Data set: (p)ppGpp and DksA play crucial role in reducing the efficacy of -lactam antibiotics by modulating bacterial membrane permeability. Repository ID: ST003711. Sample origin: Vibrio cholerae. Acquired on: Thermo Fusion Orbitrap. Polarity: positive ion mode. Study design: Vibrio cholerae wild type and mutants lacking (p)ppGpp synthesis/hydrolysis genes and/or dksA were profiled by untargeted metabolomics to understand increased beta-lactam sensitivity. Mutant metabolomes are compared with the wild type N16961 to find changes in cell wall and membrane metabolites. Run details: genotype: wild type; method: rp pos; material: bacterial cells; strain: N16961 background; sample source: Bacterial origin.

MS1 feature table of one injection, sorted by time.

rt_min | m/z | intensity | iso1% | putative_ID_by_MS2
9.45 | 466.1554 | 8.6e4 | - |
9.45 | 465.3073 | 8.1e4 | - |
9.45 | 483.2192 | 5.9e4 | - |
9.48 | 230.2479 | 3.0e5 | - |
9.48 | 225.1962 | 9.2e4 | - |
9.48 | 672.4922 | 7.3e4 | 38 |
9.51 | 241.1411 | 1.4e6 | 11 | C11H22NaO4+
9.51 | 251.1278 | 6.3e5 | - | C14H19O4+
9.51 | 219.1591 | 5.6e5 | - | C11H23O4+
9.51 | 273.1097 | 5.1e5 | 13 | C14H18NaO4+
9.51 | 173.1536 | 1.1e5 | - |
9.51 | 583.2553 | 1.0e5 | - |
9.51 | 235.1330 | 6.9e4 | - |
9.51 | 87.0442 | 6.1e4 | - |
9.51 | 257.1148 | 5.8e4 | - |
9.54 | 317.1723 | 5.6e5 | 21 |
9.54 | 311.1853 | 5.5e5 | - |
9.54 | 333.1672 | 3.5e5 | - |
9.54 | 277.1799 | 2.4e5 | - | C17H25O3+
9.54 | 449.1489 | 2.1e5 | - |
9.54 | 415.3167 | 1.1e5 | - |
9.57 | 217.1224 | 1.5e5 | - | C14H17O2+
9.57 | 175.1118 | 1.1e5 | - |
9.57 | 239.1043 | 7.9e4 | - |
9.57 | 321.1309 | 6.4e4 | - |
9.57 | 425.1572 | 5.4e4 | - |
9.60 | 288.2897 | 2.8e5 | 19 |
9.60 | 410.2206 | 2.6e5 | - |
9.60 | 201.1250 | 1.2e5 | - |
9.63 | 304.3001 | 1.5e7 | 23 | C21H38N [M]+
9.63 | 271.1305 | 1.2e5 | - |
9.63 | 170.0965 | 1.0e5 | - |
9.63 | 201.1275 | 9.7e4 | - |
9.63 | 249.1097 | 7.4e4 | - |
9.63 | 249.1489 | 6.0e4 | - |
9.63 | 267.1568 | 5.6e4 | - |
9.66 | 432.2384 | 2.4e6 | 26 |
9.66 | 415.2118 | 1.3e6 | 26 |
9.66 | 576.2805 | 3.2e5 | - | C30H42NO10+
9.66 | 149.0962 | 1.6e5 | - |
9.66 | 453.1676 | 1.0e5 | - |
9.66 | 244.2635 | 7.5e4 | - |
9.69 | 437.1938 | 2.3e6 | 27 |
9.69 | 249.1851 | 6.1e5 | - | C16H25O2+
9.69 | 181.1587 | 2.8e5 | - |
9.69 | 460.2695 | 1.9e5 | - |
9.69 | 502.2801 | 1.4e5 | - |
9.69 | 203.1407 | 1.2e5 | - |
9.69 | 221.1537 | 8.5e4 | - | C12H22NaO2+
9.69 | 237.1489 | 6.7e4 | - |
9.72 | 328.3211 | 1.1e5 | - |
9.75 | 315.1567 | 5.3e5 | - |
9.75 | 293.1748 | 5.3e5 | - | C17H25O4+
9.75 | 412.3211 | 4.2e5 | 29 |
9.75 | 239.1617 | 4.0e5 | 14 |
9.75 | 233.1538 | 2.8e5 | - | C15H21O2+
9.75 | 272.2584 | 1.7e5 | - |
9.75 | 273.1098 | 1.6e5 | - |
9.75 | 298.2432 | 8.2e4 | - |
9.75 | 242.2479 | 8.1e4 | - |
9.77 | 369.3112 | 7.9e5 | 22 | C21H41N2O3+
9.77 | 213.1097 | 2.6e5 | - |
9.77 | 228.1958 | 1.2e5 | - |
9.80 | 256.2999 | 2.3e5 | - |
9.80 | 286.2741 | 7.7e4 | - |
9.80 | 229.1431 | 5.6e4 | - |
9.83 | 343.2956 | 8.0e5 | 20 | Lauramidopropyl betaine, C19H38N2O3 [M+H]+
9.83 | 179.1431 | 6.1e5 | 13 | C12H19O+
9.83 | 336.1053 | 7.3e4 | - |
9.83 | 184.0581 | 5.9e4 | - |
9.86 | 623.5358 | 1.6e5 | 46 |
9.86 | 214.2529 | 1.1e5 | - |
9.86 | 341.0607 | 1.0e5 | - |
9.86 | 136.0734 | 1.0e5 | - |
9.86 | 215.1254 | 1.0e5 | - |
9.86 | 319.0788 | 6.8e4 | - |
9.86 | 253.1409 | 5.8e4 | - |
9.89 | 118.9791 | 1.2e5 | - |
9.89 | 185.1148 | 1.0e5 | - |
9.89 | 243.1355 | 9.7e4 | - |
9.89 | 150.1125 | 6.6e4 | - |
9.92 | 199.1693 | 9.1e5 | 14 | C12H23O2+
9.92 | 221.1512 | 7.6e5 | 14 | C12H22NaO2+
9.92 | 261.1460 | 4.1e5 | - | C14H22NaO3+
9.92 | 181.1587 | 2.9e5 | 16 |
9.92 | 387.3218 | 2.5e5 | - |
9.92 | 316.3211 | 9.7e4 | - |
9.92 | 163.1481 | 7.2e4 | - |
9.92 | 255.0588 | 5.5e4 | - |
9.95 | 332.3313 | 1.5e7 | 24 | C23H42N [M]+
9.95 | 203.1431 | 9.4e5 | 16 | C14H19O+
9.95 | 251.1643 | 4.7e5 | 16 | C15H23O3+
9.95 | 225.1250 | 3.1e5 | 17 | C14H18NaO+
9.95 | 283.2243 | 2.3e5 | - | C15H32NaO3+
9.95 | 287.2006 | 1.5e5 | - |
9.95 | 325.2714 | 9.1e4 | - |
9.95 | 303.2894 | 6.5e4 | - |
9.95 | 401.4102 | 5.9e4 | - |
9.95 | 308.2948 | 5.5e4 | - |
9.98 | 296.2221 | 4.1e5 | - |
9.98 | 301.1773 | 4.0e5 | - |
9.98 | 628.4995 | 1.3e5 | 36 |
9.98 | 633.4548 | 8.8e4 | - |
9.98 | 672.5257 | 7.8e4 | 38 |
9.98 | 289.1410 | 7.6e4 | - |
9.98 | 209.1536 | 6.7e4 | - |
9.98 | 677.4809 | 5.5e4 | - |
10.01 | 413.3373 | 4.0e5 | - | C23H45N2O4+
10.01 | 457.3500 | 3.9e5 | 22 |
10.01 | 413.3239 | 3.5e5 | 22 |
10.01 | 501.3762 | 2.8e5 | 29 |
10.01 | 369.2976 | 2.7e5 | 25 |
10.01 | 496.4208 | 2.5e5 | 27 |
10.01 | 540.4471 | 2.4e5 | 35 |
10.01 | 584.4733 | 1.8e5 | 34 |
10.01 | 545.4024 | 1.8e5 | 32 |
10.01 | 408.3684 | 1.7e5 | 23 | C22H50NO5+
10.01 | 391.3419 | 1.6e5 | 27 |
10.01 | 589.4286 | 1.3e5 | 35 |
10.01 | 479.3943 | 1.3e5 | 29 |
10.01 | 435.3682 | 1.2e5 | - |
10.01 | 364.3422 | 9.6e4 | - |
10.01 | 347.3157 | 9.5e4 | - |
10.01 | 508.3399 | 9.4e4 | 30 |
10.01 | 221.1173 | 9.0e4 | - |
10.01 | 291.1958 | 8.7e4 | - |
10.01 | 523.4205 | 8.4e4 | - |
10.01 | 299.1616 | 8.0e4 | - |
10.01 | 441.2976 | 7.0e4 | - |
10.01 | 567.4468 | 5.6e4 | - |
10.04 | 235.1694 | 1.3e6 | 17 | C15H23O2+
10.04 | 277.1799 | 6.6e5 | 21 | C17H25O3+
10.04 | 326.3782 | 3.0e5 | - | C22H48N [M]+
10.04 | 452.3946 | 2.2e5 | 29 |
10.04 | 513.3188 | 7.9e4 | 25 |
10.04 | 535.3007 | 7.3e4 | 28 |
10.04 | 257.1511 | 7.0e4 | - |
10.07 | 193.1588 | 9.5e5 | 13 | C13H21O+
10.07 | 215.1406 | 3.2e5 | - |
10.07 | 267.1566 | 1.1e5 | - |
10.07 | 340.3574 | 7.2e4 | 29 |
10.07 | 295.2857 | 6.5e4 | - |
10.10 | 316.3093 | 1.6e6 | 40 |
10.10 | 249.1850 | 3.4e5 | - | C16H25O2+
10.10 | 163.1118 | 1.2e5 | - |
10.10 | 219.1744 | 9.9e4 | - |
10.10 | 334.2976 | 8.7e4 | 44 |
10.10 | 233.1538 | 8.3e4 | - |
10.10 | 424.2459 | 8.2e4 | - |
10.10 | 288.2534 | 7.1e4 | - |
10.10 | 330.3367 | 6.9e4 | - |
10.10 | 728.4837 | 6.4e4 | 47 |
10.10 | 271.1670 | 6.3e4 | - |
10.10 | 275.2008 | 5.8e4 | - |
10.13 | 200.2009 | 1.2e6 | 12 |
10.13 | 337.2349 | 2.1e5 | 16 |
10.13 | 222.1828 | 1.2e5 | - |
10.13 | 242.2478 | 1.1e5 | - |
10.13 | 237.1851 | 9.7e4 | - |
10.13 | 281.1723 | 8.5e4 | - |
10.13 | 332.2796 | 6.9e4 | - |
10.16 | 298.3105 | 4.3e5 | 19 | C19H40NO+
10.16 | 284.3312 | 3.9e5 | 18 | C19H42N+
10.16 | 706.5017 | 3.9e5 | 40 | C37H73NO9P+
10.16 | 79.0214 | 2.7e5 | - |
10.16 | 298.2741 | 9.2e4 | - |
10.16 | 365.1360 | 7.5e4 | - |
10.16 | 320.2924 | 6.8e4 | - |
10.19 | 311.1264 | 6.3e5 | 13 |
10.19 | 242.2842 | 5.8e5 | - | C16H36N+
10.19 | 191.1430 | 1.3e5 | - |
10.19 | 599.2635 | 9.9e4 | - |
10.19 | 300.2898 | 9.4e4 | 25 |
10.19 | 412.3787 | 5.6e4 | - |
10.21 | 279.1592 | 3.5e6 | 18 |
10.21 | 304.2999 | 5.3e5 | 22 |
10.21 | 217.1587 | 9.3e4 | - |
10.21 | 337.1356 | 9.3e4 | - |
10.21 | 324.2170 | 8.8e4 | - |
10.21 | 315.1566 | 8.3e4 | - |
10.24 | 301.1412 | 3.8e6 | 17 |
10.24 | 149.0234 | 4.9e5 | - |
10.24 | 205.0859 | 3.7e5 | 11 | C12H13O3+
10.24 | 74.0966 | 2.1e5 | - |
10.24 | 163.0390 | 1.3e5 | - |
10.24 | 181.0495 | 8.5e4 | - |
10.24 | 207.1743 | 8.5e4 | 17 |
10.24 | 363.1115 | 7.2e4 | - |
10.24 | 366.2275 | 6.3e4 | - |
10.27 | 371.3268 | 4.3e5 | - | C21H43N2O3+
10.27 | 372.3110 | 5.9e4 | - |
10.30 | 272.2221 | 1.0e6 | 15 |
10.30 | 294.2040 | 4.1e5 | - |
10.30 | 343.1315 | 3.6e5 | 19 |
10.30 | 321.1495 | 2.7e5 | 20 |
10.30 | 293.2085 | 1.3e5 | - |
10.30 | 271.2268 | 1.2e5 | - |
10.30 | 375.2870 | 1.0e5 | - |
10.30 | 285.2424 | 8.7e4 | - |
10.30 | 195.1743 | 7.9e4 | - |
